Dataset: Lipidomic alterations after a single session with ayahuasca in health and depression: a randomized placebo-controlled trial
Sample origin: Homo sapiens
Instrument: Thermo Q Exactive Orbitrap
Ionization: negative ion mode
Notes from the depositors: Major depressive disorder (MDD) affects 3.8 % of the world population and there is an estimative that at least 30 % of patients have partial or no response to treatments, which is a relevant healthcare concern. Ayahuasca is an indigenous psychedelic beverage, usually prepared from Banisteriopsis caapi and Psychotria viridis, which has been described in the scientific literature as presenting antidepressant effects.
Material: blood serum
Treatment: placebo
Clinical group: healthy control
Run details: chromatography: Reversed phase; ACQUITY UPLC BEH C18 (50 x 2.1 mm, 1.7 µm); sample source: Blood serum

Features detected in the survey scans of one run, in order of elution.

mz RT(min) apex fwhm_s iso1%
393.268 9.67 1.2e5 7 -
525.310 9.67 1.1e5 7 -
289.129 9.67 1.1e5 14 -
158.989 9.67 9.2e4 4 -
412.950 9.69 1.1e5 5 -
275.026 9.69 9.9e4 5 -
377.004 9.69 9.8e4 7 -
473.278 9.70 1.2e5 6 -
579.535 9.70 8.8e4 7 -
429.213 9.70 8.5e4 6 -
280.974 9.71 1.7e5 19 -
204.026 9.71 1.2e5 18 -
311.902 9.71 1.1e5 7 -
189.979 9.71 1.1e5 6 -
369.301 9.71 1.0e5 8 -
588.306 9.71 1.0e5 7 -
202.029 9.72 2.8e5 5 -
187.098 9.72 1.9e5 62 -
389.182 9.72 1.4e5 25 -
122.033 9.72 1.3e5 7 -
301.129 9.72 1.3e5 12 -
216.985 9.72 9.7e4 12 -
644.357 9.72 8.8e4 8 -
216.916 9.74 1.5e5 20 -
371.207 9.74 1.3e5 12 -
333.156 9.74 1.2e5 16 -
178.095 9.74 1.0e5 9 -
346.879 9.74 8.8e4 7 -
169.929 9.75 4.2e5 39 -
574.965 9.75 1.3e5 11 -
693.247 9.75 1.3e5 4 -
689.557 9.75 1.1e5 7 -
213.113 9.75 1.0e5 10 -
301.981 9.75 1.0e5 4 -
291.007 9.75 9.1e4 7 -
471.281 9.75 8.5e4 5 -
305.161 9.75 7.6e4 5 -
141.012 9.76 2.6e5 33 -
148.970 9.76 1.8e5 30 -
375.202 9.76 1.4e5 9 -
229.144 9.76 1.3e5 14 -
551.363 9.76 1.2e5 8 -
178.124 9.76 1.1e5 6 -
157.036 9.76 1.0e5 7 -
118.918 9.76 8.7e4 9 -
169.017 9.77 1.1e5 9 -
418.913 9.77 1.1e5 4 -
741.335 9.77 9.7e4 6 -
471.292 9.78 1.8e5 5 -
407.265 9.78 1.2e5 12 -
156.005 9.78 1.1e5 4 -
509.316 9.78 1.1e5 10 -
171.066 9.78 1.0e5 9 -
419.265 9.78 9.6e4 3 -
487.290 9.78 8.0e4 7 -
742.298 9.80 1.1e5 8 -
385.223 9.80 1.1e5 6 -
353.342 9.81 2.8e5 26 -
537.381 9.81 1.4e5 4 -
411.348 9.81 1.3e5 8 -
187.134 9.81 1.2e5 13 -
209.934 9.81 1.1e5 8 -
149.009 9.81 1.1e5 25 -
219.999 9.81 8.8e4 7 -
209.969 9.82 1.9e5 25 -
490.873 9.82 1.2e5 16 -
299.186 9.82 9.4e4 13 -
301.202 9.82 9.4e4 5 -
313.931 9.83 4.4e5 9 -
255.124 9.83 1.3e5 23 -
419.229 9.83 1.2e5 4 -
224.023 9.83 1.1e5 9 -
112.002 9.83 1.1e5 12 -
363.042 9.83 9.4e4 8 -
329.161 9.84 1.3e5 13 -
465.575 9.84 1.1e5 7 -
287.911 9.84 9.4e4 9 -
392.905 9.86 1.1e5 7 -
327.145 9.86 1.1e5 6 -
429.213 9.86 9.7e4 6 -
196.994 9.87 1.7e5 28 -
619.566 9.87 1.3e5 9 -
341.196 9.87 1.2e5 5 -
269.013 9.88 1.5e5 14 -
520.242 9.88 1.5e5 9 -
453.395 9.88 1.4e5 11 -
693.246 9.88 1.3e5 5 -
209.004 9.88 1.3e5 9 -
229.045 9.88 1.2e5 9 -
545.015 9.88 8.8e4 7 -
778.588 9.89 1.7e5 13 -
359.208 9.89 1.4e5 15 -
346.879 9.89 1.4e5 11 -
478.986 9.89 1.2e5 7 -
171.020 9.89 1.1e5 6 -
271.192 9.89 9.5e4 6 -
537.304 9.90 2.1e5 18 -
201.077 9.90 1.8e5 12 -
619.325 9.90 1.1e5 11 -
314.915 9.90 9.9e4 21 -
551.363 9.90 9.3e4 8 -
413.219 9.90 8.4e4 5 -
336.952 9.92 1.2e5 20 -
681.302 9.93 1.4e5 6 -
278.001 9.93 1.3e5 16 -
298.247 9.93 1.2e5 20 -
603.307 9.94 1.5e5 25 -
125.097 9.94 1.4e5 32 -
379.252 9.94 1.3e5 22 -
417.250 9.94 1.1e5 12 -
141.092 9.94 1.0e5 6 -
558.302 9.95 1.6e5 15 -
471.281 9.95 1.6e5 12 -
664.381 9.95 1.4e5 12 -
568.354 9.95 1.3e5 15 -
688.310 9.95 1.2e5 10 -
173.045 9.95 8.6e4 8 -
116.929 9.97 1.3e5 24 -
267.233 9.97 1.3e5 4 -
393.267 9.97 9.8e4 9 -
584.383 9.98 2.1e5 9 -
173.118 9.98 2.0e5 28 -
361.012 9.98 1.5e5 6 -
659.549 9.98 1.2e5 10 -
345.228 9.98 1.2e5 6 -
448.997 9.98 1.2e5 8 -
415.197 9.98 1.1e5 14 -
122.033 9.98 9.2e4 7 -
653.584 9.99 3.3e5 7 -
343.176 9.99 1.5e5 17 -
269.140 9.99 1.2e5 5 -
465.352 9.99 1.2e5 17 -
371.208 9.99 1.2e5 8 -
327.254 10.00 1.6e5 18 -
842.582 10.01 1.8e5 10 -
287.911 10.01 1.4e5 9 -
328.959 10.02 1.8e5 38 -
252.979 10.02 1.6e5 7 -
209.934 10.02 1.5e5 9 -
363.203 10.02 1.3e5 7 -
383.280 10.02 1.2e5 5 -
226.145 10.02 1.0e5 7 -
141.024 10.02 1.0e5 4 -
137.027 10.04 4.2e5 4 -
449.098 10.04 1.7e5 15 -
574.965 10.04 1.6e5 7 -
285.271 10.04 1.4e5 4 -
155.108 10.04 1.4e5 14 -
194.989 10.04 1.4e5 5 -
112.002 10.04 1.2e5 11 -
229.045 10.05 1.4e5 6 -
275.150 10.05 1.3e5 12 -
182.989 10.05 1.1e5 10 -
141.011 10.06 2.6e5 15 -
445.257 10.07 2.1e5 12 -
403.197 10.07 1.8e5 17 -
315.927 10.08 2.0e5 9 -
225.113 10.08 1.6e5 6 -
407.265 10.08 1.4e5 12 -
403.234 10.08 1.3e5 6 -
415.234 10.10 1.7e5 49 -
648.324 10.10 1.4e5 5 -
169.017 10.10 1.1e5 5 -
472.917 10.10 1.1e5 5 -
419.229 10.10 9.6e4 13 -
621.582 10.11 2.8e5 12 -
509.316 10.11 1.6e5 14 -
459.260 10.11 1.6e5 25 -
670.298 10.12 4.7e5 16 58
377.004 10.12 2.1e5 10 -
598.351 10.12 1.9e5 9 -
431.030 10.12 1.6e5 9 -
487.290 10.12 1.4e5 16 -
561.326 10.13 4.4e5 8 -
257.140 10.13 2.7e5 12 -
819.312 10.13 2.1e5 4 -
299.150 10.13 2.1e5 117 -
125.097 10.13 1.9e5 4 -
369.301 10.13 1.9e5 16 -
217.108 10.13 1.8e5 21 -
375.203 10.13 1.6e5 12 -
750.304 10.13 1.2e5 4 -
447.334 10.15 4.7e5 17 34
802.265 10.15 3.7e5 6 -
357.192 10.15 2.0e5 25 -
239.129 10.15 1.8e5 47 -
285.271 10.15 1.8e5 7 -
828.282 10.15 1.8e5 14 -
243.160 10.15 1.6e5 23 -
345.228 10.15 1.6e5 8 -
301.129 10.15 1.6e5 7 -
803.262 10.16 4.1e5 6 61
150.002 10.16 3.4e5 12 -
243.124 10.16 2.3e5 24 -
359.208 10.16 1.9e5 17 -
371.208 10.16 1.8e5 7 -
829.283 10.16 1.7e5 7 -
665.583 10.16 1.7e5 6 -
217.014 10.17 3.7e5 17 -
767.287 10.17 2.6e5 13 -
